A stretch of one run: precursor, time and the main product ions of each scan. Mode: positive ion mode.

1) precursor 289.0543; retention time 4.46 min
strong (>30%): 153.0177 163.0391
medium (5-30%): 123.0425 145.0294 154.0229 164.0435
weak (<5%): 65.0763 117.0326 135.0461 136.0525 139.0449 159.0565 161.0667 179.0302 179.0653 187.0378 205.0455 247.0799 271.0623

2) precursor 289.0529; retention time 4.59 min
strong (>30%): 153.0181 163.0397
medium (5-30%): 123.0448 135.0428 145.0286 154.0208 164.0409 179.0339
weak (<5%): 67.0547 68.9958 69.0340 89.0394 107.0486 111.0075 111.0465 117.0333 136.0461 137.0578 139.0374 146.0334 151.0374 153.0938 155.0214 161.0672 164.0912 187.0309 205.0427 230.0428 235.1334 271.0691 271.1041

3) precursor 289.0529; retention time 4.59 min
strong (>30%): 153.0182 163.0396
medium (5-30%): 135.0421 139.0379 145.0279 154.0221 179.0332
weak (<5%): 89.0401 93.0331 111.0038 117.0337 123.0430 146.0284 161.0568 164.0456 164.1203 181.0360 185.0914 187.0385 197.0640 201.0621 205.0355 205.0774 271.0507

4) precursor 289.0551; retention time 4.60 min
strong (>30%): 153.0180 163.0387
medium (5-30%): 117.0328 135.0423 145.0270 154.0198 164.0421
weak (<5%): 67.0185 89.0406 93.0327 97.0301 105.0315 107.0485 111.0091 123.0438 133.0283 136.0474 139.0375 146.0315 155.0198 179.0320 187.0382 205.0490 248.0512

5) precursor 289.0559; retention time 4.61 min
strong (>30%): 153.0184 163.0395
medium (5-30%): 117.0324 135.0433 145.0279 154.0206 179.0338
weak (<5%): 89.0384 107.0510 111.0051 111.0439 123.0433 125.0406 136.0432 139.0371 146.0421 151.0489 152.0375 155.0215 159.0455 164.0435 165.0493 167.0261 171.0238 187.0335 205.0452 271.0621

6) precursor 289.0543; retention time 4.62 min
strong (>30%): 153.0181 163.0390
medium (5-30%): 135.0429 145.0304 154.0193 164.0421
weak (<5%): 47.9394 79.0497 89.0381 93.0306 107.0458 111.0059 117.0357 123.0483 131.0513 139.0424 151.0374 159.0473 161.0545 165.0387 179.0353 180.0336 185.0542 185.0846 187.0393 205.0529 243.0768 247.0550 271.0600

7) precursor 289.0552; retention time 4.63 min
strong (>30%): 153.0181 163.0386
medium (5-30%): 123.0437 135.0439 145.0291 154.0218 164.0420
weak (<5%): 68.9942 89.0404 107.0509 111.0083 111.0429 117.0315 119.0823 121.1051 137.0271 139.0368 146.0331 151.0434 159.0426 163.1532 165.0377 179.0326 187.0375 201.0439 205.0531 229.0480 271.0631

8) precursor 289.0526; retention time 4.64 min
strong (>30%): 153.0183 163.0389
medium (5-30%): 135.0455 145.0300 154.0233 164.0430 179.0331
weak (<5%): 89.0403 111.0077 117.0344 123.0424 139.0402 139.0708 146.0327 155.0211 159.0995 165.0637 171.0552 177.0547 187.0416 199.0802 205.0483 229.0702 271.0650

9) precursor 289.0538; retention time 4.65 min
strong (>30%): 153.0182 163.0396
medium (5-30%): 135.0432 145.0268 154.0216 164.0434
weak (<5%): 68.9952 89.0395 93.0330 107.0501 111.0063 117.0338 123.0422 139.0414 146.0298 151.0426 171.0264 179.0353 187.0373 253.0496 271.0684

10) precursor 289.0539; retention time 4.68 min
strong (>30%): 153.0188 163.0392
medium (5-30%): 117.0333 135.0440 145.0279 154.0207 164.0421
weak (<5%): 89.0384 93.0321 111.0082 111.0412 123.0454 136.0462 139.0410 146.0327 151.0371 155.0213 177.0508 179.0338 187.0383 205.0462 271.0643

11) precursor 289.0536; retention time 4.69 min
strong (>30%): 153.0183 163.0388
medium (5-30%): 135.0431 145.0286 154.0232 164.0417 179.0334
weak (<5%): 68.9969 89.0392 93.0356 107.0491 111.0106 117.0333 123.0441 136.0413 137.0225 139.0400 187.0413 205.0479 271.0726

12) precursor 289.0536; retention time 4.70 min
strong (>30%): 153.0187 163.0384
medium (5-30%): 117.0338 135.0431 145.0274 154.0224 164.0409
weak (<5%): 89.0386 111.0062 111.0452 123.0448 136.0478 139.0395 146.0283 151.0382 155.0231 159.0421 177.0492 179.0335 187.0400 229.0472 271.0602

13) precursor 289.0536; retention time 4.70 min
strong (>30%): 153.0183 163.0385
medium (5-30%): 135.0438 145.0289 154.0218 164.0439
weak (<5%): 68.9975 89.0377 111.0086 117.0310 123.0446 139.0382 146.0302 151.0376 179.0347 187.0389 205.0461 271.0642

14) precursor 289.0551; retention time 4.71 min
strong (>30%): 153.0180 163.0388
medium (5-30%): 135.0449 145.0288 154.0219 164.0426
weak (<5%): 68.9949 89.0388 111.0060 111.0435 117.0344 123.0439 139.0399 151.0438 155.0243 179.0348 187.0448 205.0487 271.0500

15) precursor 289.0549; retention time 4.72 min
strong (>30%): 153.0184 163.0386
medium (5-30%): 135.0439 145.0284 179.0328
weak (<5%): 79.0536 89.0397 107.0496 111.0068 117.0356 123.0471 139.0396 151.0397 154.0208 161.0725 164.0450 187.0380 205.0525 271.0614

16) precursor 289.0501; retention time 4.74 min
strong (>30%): 153.0183 163.0387
medium (5-30%): 135.0431 145.0277 154.0209 164.0446 179.0334
weak (<5%): 68.9949 89.0372 111.0064 117.0327 123.0415 137.0571 139.0393 146.0340 161.0617 180.0369 187.0364 205.0477 243.0770 271.0603

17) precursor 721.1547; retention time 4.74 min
strong (>30%): 271.0624 423.0711 559.1215
medium (5-30%): 272.0616 297.0279 423.2238 424.0744 433.1049 434.1223 557.0941 560.1271 561.1945 585.1349
weak (<5%): 273.0667 434.1823 447.1582

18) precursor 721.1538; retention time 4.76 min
strong (>30%): 271.0591 423.0733 433.1143 559.1239
medium (5-30%): 272.0629 297.0343 424.0804 434.1115 560.1349 585.1274 586.1055 601.1388
weak (<5%): 127.0352 289.0775 421.0344 425.0732 561.1320 721.1592

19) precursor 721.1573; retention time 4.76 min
strong (>30%): 271.0590 423.0704 433.1099 559.1258 560.1251
medium (5-30%): 272.0651 424.0798 434.1068 561.1622 585.1262 586.1487
weak (<5%): 145.0471 273.0748 289.0621 397.0728 425.0312 425.1036 433.2500

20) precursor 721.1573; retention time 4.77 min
strong (>30%): 271.0604 423.0683 559.1261 560.1188
medium (5-30%): 272.0626 273.0836 424.0842 433.0980 434.1088 561.1223 585.1174 721.1593
weak (<5%): 85.0325 313.0699 425.0933 433.2344 517.1264 557.1074 559.2992 559.4033 585.2698 602.1177 685.1635

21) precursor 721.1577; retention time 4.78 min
strong (>30%): 271.0603 423.0712 559.1217 560.1257
medium (5-30%): 272.0652 424.0780 433.1090 434.1129 561.1321 585.1155
weak (<5%): 415.1002 425.0748 434.1947 529.1486 557.1510 560.2525 561.2308 562.1828 583.1430 586.0850 667.2925

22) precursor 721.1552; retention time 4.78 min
strong (>30%): 271.0586 423.0704 559.1219 560.1250
medium (5-30%): 272.0673 415.1057 424.0717 433.1093 434.1155 561.1276 585.1182 586.1568
weak (<5%): 85.0283 145.0567 297.0293 423.2023 425.0773 435.1155 561.2679 567.0983

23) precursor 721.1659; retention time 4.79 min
strong (>30%): 271.0635 423.0718 559.1274 560.1274
medium (5-30%): 272.0631 273.0598 297.0359 424.0789 425.0773 433.1130 434.1194 561.1359 585.1215 586.1096 721.1721
weak (<5%): 325.0848 415.0933 433.2209 503.9062 555.9790 562.1297 689.2040

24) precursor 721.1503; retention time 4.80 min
strong (>30%): 271.0605 423.0675 559.1227 560.1266
medium (5-30%): 272.0631 273.0734 424.0710 424.1369 433.1020 434.1111 561.1267 585.1260 585.1851
weak (<5%): 297.0654 425.0798 447.1160 557.1249 586.1373

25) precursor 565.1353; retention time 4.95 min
strong (>30%): 379.0812 409.0880 410.0921 427.1003 445.1136 457.1141 481.1137 499.1280 511.1239 529.1362 547.1506
medium (5-30%): 325.0741 337.0678 349.0721 355.0842 391.0817 397.0929 403.0825 415.0979 421.0868 428.1073 433.0802 439.1006 446.1140 451.1002 458.1145 469.1231 470.1019 475.0979 493.1101 500.1323 512.1185 530.1404 531.1460 548.1423 548.2119

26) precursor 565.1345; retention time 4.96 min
strong (>30%): 355.0780 379.0860 409.0893 427.1039 457.1160 469.1124 481.1081 493.1155 499.1235 511.1211 529.1326 530.1357 547.1406
medium (5-30%): 325.0720 337.0665 349.0681 367.0808 391.0819 391.1079 397.0914 410.0952 415.0971 421.1000 428.1091 439.1063 445.1105 451.1083 458.1192 470.1227 475.1116 482.1136 494.1246 500.1354 512.1293 531.1327 548.1469

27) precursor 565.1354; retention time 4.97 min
strong (>30%): 379.0812 397.0939 409.0941 427.1002 445.1121 469.1107 481.1133 493.1099 499.1179 511.1215 529.1363 547.1421
medium (5-30%): 325.0736 337.0672 355.0740 391.0862 398.0956 410.0956 415.1022 421.0914 428.1063 439.1024 440.1173 445.1787 446.1082 451.1067 457.1179 458.1228 463.0898 469.1931 470.1770 475.1192 500.1256 512.1318 530.1368 548.1467

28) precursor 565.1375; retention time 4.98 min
strong (>30%): 379.0822 397.0892 409.0894 427.1015 445.1165 457.1117 469.1109 481.1126 493.1096 499.1213 511.1258 529.1398 547.1406
medium (5-30%): 325.0725 325.1243 337.0728 355.0866 380.0840 391.0828 410.0894 415.1093 421.1052 428.1098 433.0917 439.1043 446.1128 451.0992 458.1278 470.1033 475.1165 482.1246 500.1311 512.1370 530.1321 530.1965 548.1373

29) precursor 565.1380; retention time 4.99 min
strong (>30%): 379.0795 397.0925 409.0934 427.1020 428.1026 445.1199 457.1087 469.1112 481.1138 493.1158 499.1248 511.1250 529.1351 547.1464
medium (5-30%): 325.0692 337.0692 355.0815 380.0865 391.0833 398.0885 410.1012 415.1078 421.0914 433.0954 439.0991 446.1069 451.1117 458.1166 470.1110 475.1073 482.1095 494.1363 500.1393 512.1274 530.1337 548.1822

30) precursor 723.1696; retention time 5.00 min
strong (>30%): 273.0750
medium (5-30%): 145.0477 147.0417 247.0541 274.0725 289.0729 408.0782 409.1073 425.0759 435.1224 473.2212 561.0921 561.1412 561.2064 562.1549

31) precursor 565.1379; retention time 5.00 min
strong (>30%): 379.0827 397.0934 409.0934 427.1036 428.0968 445.1161 457.1180 481.1081 493.1153 499.1241 511.1209 529.1331 547.1490
medium (5-30%): 325.0680 337.0728 349.0723 355.0870 380.0857 391.0790 398.0940 410.0937 415.1001 421.0917 439.1088 446.1270 451.1034 452.0991 463.0988 469.1098 475.1286 482.1190 494.1126 500.1316 512.1257 530.1399 548.1462

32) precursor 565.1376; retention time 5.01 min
strong (>30%): 379.0834 409.0912 427.1042 445.1106 499.1238 511.1224 529.1310 547.1477
medium (5-30%): 325.0629 337.0730 349.0693 355.0856 380.0856 391.0842 392.0803 397.0863 410.0955 415.0979 421.0913 428.1067 433.0952 439.1074 457.1109 458.1158 469.1117 475.1149 481.1169 482.1111 493.1107 494.1135 499.2277 500.1172 512.1320 530.1353 547.2529 548.1457

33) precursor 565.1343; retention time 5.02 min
strong (>30%): 379.0809 409.0918 427.1023 445.1128 481.1105 499.1203 511.1260 529.1385 547.1476
medium (5-30%): 325.0753 337.0659 355.0787 380.0825 391.0821 392.0832 397.0935 410.0980 415.1102 421.0942 428.1042 429.1082 433.0970 439.0994 446.1128 451.1049 457.1205 458.1075 469.1107 470.1296 475.1182 493.1185 500.1214 512.1254 530.1301 531.1406 548.1559

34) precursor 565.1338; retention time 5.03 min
strong (>30%): 379.0798 409.0894 427.0995 481.1141 499.1201 511.1229 529.1342 547.1421
medium (5-30%): 307.0611 325.0677 337.0690 349.0729 355.0815 380.0792 391.0811 397.0898 410.0930 415.0981 428.1041 439.1006 445.1122 446.1057 451.1076 457.1117 463.1062 469.1125 470.1308 475.1236 476.1067 482.1040 482.1491 493.1161 500.1271 512.1281 530.1378 548.1448

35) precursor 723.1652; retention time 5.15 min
strong (>30%): 273.0744
medium (5-30%): 247.0629 274.0750 339.0824 409.0865 425.0877 435.1369 436.1191 561.1381 562.1272
weak (<5%): 147.0393

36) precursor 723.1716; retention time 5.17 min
strong (>30%): 273.0750
medium (5-30%): 247.0571 274.0761 289.0660 409.0980 435.1193 436.1001 561.1413 562.1550
weak (<5%): 271.2446 275.0764 297.0871 315.0873 315.1376 417.1171

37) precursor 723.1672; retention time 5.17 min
strong (>30%): 273.0744
medium (5-30%): 247.0598 274.0803 409.1013 435.1194 561.1459 561.2081 562.1660
weak (<5%): 145.0508 189.0497 275.0767 289.0794 297.0681 299.0527 316.0848 391.1404 417.1320 423.0789 425.0889 425.1945 436.1017 437.1514 547.2141

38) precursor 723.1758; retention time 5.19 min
strong (>30%): 273.0761
medium (5-30%): 247.0592 274.0807 409.0937 435.1188 436.1368 561.1315
weak (<5%): 275.0848 297.0640 298.0956 315.0842 339.0986 391.1183 407.0993 410.1390 417.1193 425.0898 562.1451

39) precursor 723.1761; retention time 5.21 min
strong (>30%): 273.0740
medium (5-30%): 247.0646 273.1703 274.0820 289.0836 315.0786 392.0949 409.0977 435.1083 436.1384 561.1406 562.1415
weak (<5%): 299.1024 299.1536 407.4026 460.7333

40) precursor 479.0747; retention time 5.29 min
strong (>30%): 303.0465
medium (5-30%): 163.0453 304.0483
weak (<5%): 156.0700 301.0219 302.0673 326.0789

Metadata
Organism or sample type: Eremophila fallax
Instrument: micrOTOF-Q II
Study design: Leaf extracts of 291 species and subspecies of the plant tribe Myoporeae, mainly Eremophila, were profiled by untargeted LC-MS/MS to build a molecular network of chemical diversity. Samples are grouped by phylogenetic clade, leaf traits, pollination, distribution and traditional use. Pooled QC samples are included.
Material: leaf extract
Setting: eremean
Phylogenetic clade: ag
Data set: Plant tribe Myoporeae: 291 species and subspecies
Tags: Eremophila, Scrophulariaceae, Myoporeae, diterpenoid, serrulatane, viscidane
